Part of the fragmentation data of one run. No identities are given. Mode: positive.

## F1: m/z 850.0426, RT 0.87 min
minor, up to 15%: [236.957 257.918 655.934 675.980 807.882 808.913]
major, over 15%: [543.972 808.006 809.005 850.039]

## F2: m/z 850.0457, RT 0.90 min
minor, up to 15%: [149.053 328.936 337.936 543.964 675.946 808.990 809.026]
major, over 15%: [807.911 808.010 850.049]

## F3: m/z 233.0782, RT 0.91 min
major, over 15%: [105.016]

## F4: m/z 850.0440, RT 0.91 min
minor, up to 15%: [165.935 258.922 660.805 676.004 695.993 807.630]
major, over 15%: [675.964 808.006 809.009 850.044]

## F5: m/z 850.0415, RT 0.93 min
minor, up to 15%: [248.898 287.965 291.941 299.925 359.892 468.812 695.891 809.016]
major, over 15%: [451.936 808.004]

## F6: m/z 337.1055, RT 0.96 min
minor, up to 15%: [197.090 215.013 277.138 277.219 314.017]
major, over 15%: [337.110]

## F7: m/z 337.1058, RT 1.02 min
minor, up to 15%: [337.019 337.157]
major, over 15%: [337.062 337.103]

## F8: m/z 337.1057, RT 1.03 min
major, over 15%: [229.993 318.013 335.249]

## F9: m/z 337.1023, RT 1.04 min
major, over 15%: [181.044 188.086 217.069 295.226]

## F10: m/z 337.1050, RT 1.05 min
minor, up to 15%: [331.209]
major, over 15%: [337.109]

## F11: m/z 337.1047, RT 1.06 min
minor, up to 15%: [336.970 337.025 337.349]
major, over 15%: [337.105]

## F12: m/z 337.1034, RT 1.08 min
minor, up to 15%: [203.146]
major, over 15%: [337.104]

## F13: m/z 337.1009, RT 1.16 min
minor, up to 15%: [105.035 331.215]
major, over 15%: [337.099]

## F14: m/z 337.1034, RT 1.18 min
minor, up to 15%: [283.090]
major, over 15%: [337.104]

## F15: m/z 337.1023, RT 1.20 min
minor, up to 15%: [337.012 337.039 337.239]
major, over 15%: [337.104]

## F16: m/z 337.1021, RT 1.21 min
minor, up to 15%: [336.840 336.991 337.014]
major, over 15%: [337.046 337.105]

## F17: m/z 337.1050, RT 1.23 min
major, over 15%: [197.014 331.216]

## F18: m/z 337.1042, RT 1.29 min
minor, up to 15%: [337.022 337.053 337.193]
major, over 15%: [337.108]

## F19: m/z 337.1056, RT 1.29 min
minor, up to 15%: [337.002 337.047]
major, over 15%: [337.108]

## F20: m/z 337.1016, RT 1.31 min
minor, up to 15%: [325.077]
major, over 15%: [337.104]

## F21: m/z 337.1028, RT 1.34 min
minor, up to 15%: [239.030 275.111]
major, over 15%: [337.101]

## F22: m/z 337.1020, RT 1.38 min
minor, up to 15%: [263.087]
major, over 15%: [337.099]

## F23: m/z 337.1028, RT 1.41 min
minor, up to 15%: [336.967 337.030 337.200]
major, over 15%: [337.108]

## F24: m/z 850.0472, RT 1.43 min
major, over 15%: [306.844 459.953 500.988 544.975 676.005 807.949 807.995 808.955 809.001 850.041]

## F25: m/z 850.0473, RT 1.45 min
major, over 15%: [250.912 254.993 359.933 362.197 451.947 675.800 675.886 675.971 807.995 808.967]

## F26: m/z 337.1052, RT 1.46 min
major, over 15%: [337.099]

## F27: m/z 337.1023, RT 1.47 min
minor, up to 15%: [104.943]
major, over 15%: [337.100]

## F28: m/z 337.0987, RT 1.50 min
minor, up to 15%: [210.970 333.044]
major, over 15%: [337.101]

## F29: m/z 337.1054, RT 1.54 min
major, over 15%: [285.156 337.104]

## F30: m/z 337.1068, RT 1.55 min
major, over 15%: [150.037]

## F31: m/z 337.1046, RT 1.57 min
minor, up to 15%: [337.214 337.372]
major, over 15%: [337.030 337.088 337.112]

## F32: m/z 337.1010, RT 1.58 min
minor, up to 15%: [218.059]
major, over 15%: [337.105]

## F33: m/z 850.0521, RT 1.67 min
minor, up to 15%: [234.964 471.906 482.958 523.942 524.847 675.997]
major, over 15%: [247.936 808.001 809.003 850.044]

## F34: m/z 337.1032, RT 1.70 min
minor, up to 15%: [164.175 192.079 335.235]
major, over 15%: [337.101]

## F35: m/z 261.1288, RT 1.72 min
minor, up to 15%: [260.149 261.054 261.080]
major, over 15%: [261.126]

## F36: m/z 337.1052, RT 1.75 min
minor, up to 15%: [325.952]
major, over 15%: [337.102]

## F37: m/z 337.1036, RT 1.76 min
major, over 15%: [293.082 333.733]

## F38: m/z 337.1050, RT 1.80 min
minor, up to 15%: [336.143 336.180 337.037]
major, over 15%: [337.097]

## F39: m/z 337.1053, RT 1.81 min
minor, up to 15%: [172.185 219.046 329.203 335.215]
major, over 15%: [337.102]

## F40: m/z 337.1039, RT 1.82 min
minor, up to 15%: [253.021 275.009 291.084 334.275]
major, over 15%: [337.102]

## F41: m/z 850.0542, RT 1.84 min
minor, up to 15%: [235.971 236.960 299.918 431.983 482.015 675.959]
major, over 15%: [807.955 808.008 808.999 850.062]

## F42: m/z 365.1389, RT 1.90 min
major, over 15%: [101.024 252.058 363.303]

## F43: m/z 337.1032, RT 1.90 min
minor, up to 15%: [313.203]
major, over 15%: [337.103]

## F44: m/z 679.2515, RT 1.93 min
minor, up to 15%: [165.084 337.039 365.050 423.169 597.958]
major, over 15%: [337.102 338.095 365.082 365.135 366.148]

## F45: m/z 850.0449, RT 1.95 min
major, over 15%: [250.869 342.933 563.953 675.942 807.870 807.982 808.886 809.035 826.348 850.040]

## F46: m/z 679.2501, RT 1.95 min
minor, up to 15%: [163.075 268.056 335.769 337.017 367.138]
major, over 15%: [337.061 337.099 365.062 365.136 366.141]

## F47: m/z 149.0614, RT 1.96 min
minor, up to 15%: [98.952 105.036 112.106]
major, over 15%: [149.060]

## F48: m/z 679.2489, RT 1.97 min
minor, up to 15%: [208.057 239.120 336.980 338.092 338.111 362.719 391.083]
major, over 15%: [337.104 365.136 366.139]

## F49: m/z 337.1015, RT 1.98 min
minor, up to 15%: [336.971 337.040 337.284]
major, over 15%: [337.104]

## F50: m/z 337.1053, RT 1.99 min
minor, up to 15%: [145.597]
major, over 15%: [337.102]

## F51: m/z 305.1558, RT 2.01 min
minor, up to 15%: [273.104]
major, over 15%: [305.159]

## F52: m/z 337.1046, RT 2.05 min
minor, up to 15%: [251.117]
major, over 15%: [337.105]

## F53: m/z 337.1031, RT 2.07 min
minor, up to 15%: [207.059 222.109 259.051 268.199]
major, over 15%: [337.100]

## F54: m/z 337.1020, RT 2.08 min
major, over 15%: [337.038 337.104]

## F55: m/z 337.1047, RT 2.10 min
minor, up to 15%: [211.447]
major, over 15%: [337.103]

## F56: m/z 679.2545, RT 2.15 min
minor, up to 15%: [149.058 295.973 338.072 364.159 366.143 367.081 367.296 517.081]
major, over 15%: [337.103 365.131]

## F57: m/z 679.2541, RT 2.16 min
minor, up to 15%: [333.102 338.068 338.109 366.003 367.111 373.063 597.911]
major, over 15%: [337.102 365.135 366.131]

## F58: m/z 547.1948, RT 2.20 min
minor, up to 15%: [149.063 233.050 293.127 338.050 338.271 365.024 365.130]
major, over 15%: [233.077 337.111 338.113]

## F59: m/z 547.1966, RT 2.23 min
minor, up to 15%: [187.087 209.078 234.070 249.116 335.843 338.065 414.120]
major, over 15%: [233.073 337.108 338.104]

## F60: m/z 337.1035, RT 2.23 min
major, over 15%: [241.134 249.097 335.183]

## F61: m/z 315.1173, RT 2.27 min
minor, up to 15%: [148.945 166.060 182.055 194.020 194.051 253.099 259.139]
major, over 15%: [149.030 149.061 209.074]

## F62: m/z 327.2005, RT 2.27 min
minor, up to 15%: [124.147]
major, over 15%: [124.110 133.076 209.180 211.123 215.022 251.047 283.156]

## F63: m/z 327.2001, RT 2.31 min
minor, up to 15%: [122.064 133.087 195.122 248.098 303.003]
major, over 15%: [89.060 177.105 327.200]

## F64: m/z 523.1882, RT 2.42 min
minor, up to 15%: [366.132]
major, over 15%: [163.076 260.081 321.050 337.106 338.094 338.109 381.027 487.275 521.173]

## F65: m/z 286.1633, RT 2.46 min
minor, up to 15%: [102.049 173.053 199.107 213.108 220.207 250.151]
major, over 15%: [172.055 240.133 240.159 286.162]

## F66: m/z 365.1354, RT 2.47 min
major, over 15%: [127.014 167.026 207.057 251.146 263.138 346.126 363.056]

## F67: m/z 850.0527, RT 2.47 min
minor, up to 15%: [101.063 256.981 276.964 359.955 380.267]
major, over 15%: [299.059 319.930 808.004 808.988 850.047]

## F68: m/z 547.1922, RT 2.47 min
minor, up to 15%: [197.003 228.085 233.061 336.970 338.075 338.123 355.187 527.144]
major, over 15%: [337.079 337.106]

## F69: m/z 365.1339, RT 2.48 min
minor, up to 15%: [237.094 251.054 305.259 339.222 345.020 348.209 353.183 363.113 363.166]
major, over 15%: [365.130]

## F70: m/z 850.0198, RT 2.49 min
minor, up to 15%: [247.901 319.793 336.945 429.941 431.930 523.998 676.086]
major, over 15%: [675.980 807.998 850.028]

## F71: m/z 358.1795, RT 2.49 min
minor, up to 15%: [100.068 144.032 163.056 163.077 183.082 193.029 197.998 294.170 342.214]
major, over 15%: [172.058]

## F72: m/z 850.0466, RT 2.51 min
major, over 15%: [313.073 313.977 431.955 523.950 543.961 675.994 807.998 808.951 809.007 850.041]

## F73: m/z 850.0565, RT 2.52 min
minor, up to 15%: [179.106 275.046 338.912 466.075 543.935 807.874]
major, over 15%: [320.902 675.992 807.991 850.053]

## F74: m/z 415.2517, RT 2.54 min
major, over 15%: [87.046 133.069 149.061 177.114 189.166 201.114 221.077 235.998 329.131 371.217]

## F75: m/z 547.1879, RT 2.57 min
minor, up to 15%: [265.006]
major, over 15%: [157.093 221.147 233.085 267.132 337.100 338.104 353.192 366.147 406.223]

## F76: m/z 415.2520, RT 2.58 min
major, over 15%: [133.082 136.106 177.108 221.118 221.135 265.156 283.169 293.169 327.205 413.222]

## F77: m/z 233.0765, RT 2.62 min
minor, up to 15%: [105.036 197.019 214.123 216.017]
major, over 15%: [233.073]

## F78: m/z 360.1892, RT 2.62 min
minor, up to 15%: [128.068 175.066 202.107 307.204]
major, over 15%: [156.070 163.075 164.080 174.079 310.103 358.249]

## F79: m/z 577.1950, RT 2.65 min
major, over 15%: [149.029 246.977 247.025 261.093 337.087 365.132 389.105 401.144 403.107 404.114]

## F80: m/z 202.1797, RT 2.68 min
minor, up to 15%: [143.051 149.002 159.970 183.098]
major, over 15%: [143.107 144.111 165.094 199.055]

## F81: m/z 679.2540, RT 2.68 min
minor, up to 15%: [243.094 338.038 339.185 349.110 355.204 367.137]
major, over 15%: [337.105 338.094 365.129 366.136]

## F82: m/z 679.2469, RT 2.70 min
minor, up to 15%: [249.110 267.116 338.096 339.188 365.047 365.274 366.143 563.216]
major, over 15%: [337.103 365.132]

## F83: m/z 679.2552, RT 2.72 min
minor, up to 15%: [227.123 260.071 333.073 337.038 338.092 366.127 412.112 603.207]
major, over 15%: [337.106 365.135]

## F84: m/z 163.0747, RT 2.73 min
major, over 15%: [105.037 163.075]

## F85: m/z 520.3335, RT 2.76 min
minor, up to 15%: [221.108 327.200 353.215]
major, over 15%: [89.063 133.085 177.117 283.156 503.301 504.318 520.326]

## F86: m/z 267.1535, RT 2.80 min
major, over 15%: [123.113 125.099 172.050 187.082 191.109 203.154 221.073 248.125 249.113 265.215]

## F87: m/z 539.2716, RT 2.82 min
major, over 15%: [181.048 225.114 271.170 337.050 337.098 338.099 360.210 365.115 481.280 537.174]

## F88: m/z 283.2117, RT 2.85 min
minor, up to 15%: [89.051 107.087 123.045 177.151 213.191 247.252 265.237 265.259]
major, over 15%: [112.087 283.212]

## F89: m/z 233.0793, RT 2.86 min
major, over 15%: [158.059 160.990 173.096 197.115 201.101 215.128 230.005]

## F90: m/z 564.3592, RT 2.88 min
minor, up to 15%: [309.169 497.259 512.572]
major, over 15%: [133.085 337.100 338.100 365.127 547.329 548.334 564.352]

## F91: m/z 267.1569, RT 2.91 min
minor, up to 15%: [171.039 189.102 191.110 192.106 202.114 247.085 248.156 249.145]
major, over 15%: [249.113 267.154]

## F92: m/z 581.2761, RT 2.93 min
minor, up to 15%: [197.136 285.053 287.085 325.126 340.172 365.145 381.175]
major, over 15%: [267.158 268.159 337.099]

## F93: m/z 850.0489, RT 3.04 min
minor, up to 15%: [211.068 319.935 320.899 340.908 450.051 583.972]
major, over 15%: [543.961 675.971 808.003 808.981]

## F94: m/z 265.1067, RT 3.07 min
major, over 15%: [121.072 173.064 202.038 203.043 205.076 206.049 206.087 217.037 217.087 256.194]

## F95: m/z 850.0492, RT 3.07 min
minor, up to 15%: [227.914 245.926 451.919 483.091]
major, over 15%: [675.966 807.947 808.002 808.933 809.002 850.044]

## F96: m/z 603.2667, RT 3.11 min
minor, up to 15%: [264.086 417.172 433.165]
major, over 15%: [227.060 245.070 263.079 415.161 416.167]

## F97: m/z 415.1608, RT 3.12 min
major, over 15%: [181.131 205.064 211.061 211.090 227.047 230.091 245.068 263.076 379.204 415.164]

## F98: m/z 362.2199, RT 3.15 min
major, over 15%: [105.019 131.054 133.088 163.072 164.047 177.099 191.106 208.146 223.168 225.083]

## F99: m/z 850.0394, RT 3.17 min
minor, up to 15%: [185.947 239.011 299.927 411.924 809.033]
major, over 15%: [359.947 675.986 807.990 808.984 850.036]

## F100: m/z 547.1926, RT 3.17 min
minor, up to 15%: [163.044 221.103 234.094 261.107 376.122 545.193]
major, over 15%: [233.075 335.178 337.100 338.109]

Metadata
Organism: Homo sapiens
Acquired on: maXis
Study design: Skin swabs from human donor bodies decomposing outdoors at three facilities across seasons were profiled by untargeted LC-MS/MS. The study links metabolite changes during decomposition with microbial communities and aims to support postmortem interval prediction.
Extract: 80% methanol
Clinical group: deceased
Method: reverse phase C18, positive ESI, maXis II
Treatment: decomposition of donor body outdoors
Material: skin swab
Data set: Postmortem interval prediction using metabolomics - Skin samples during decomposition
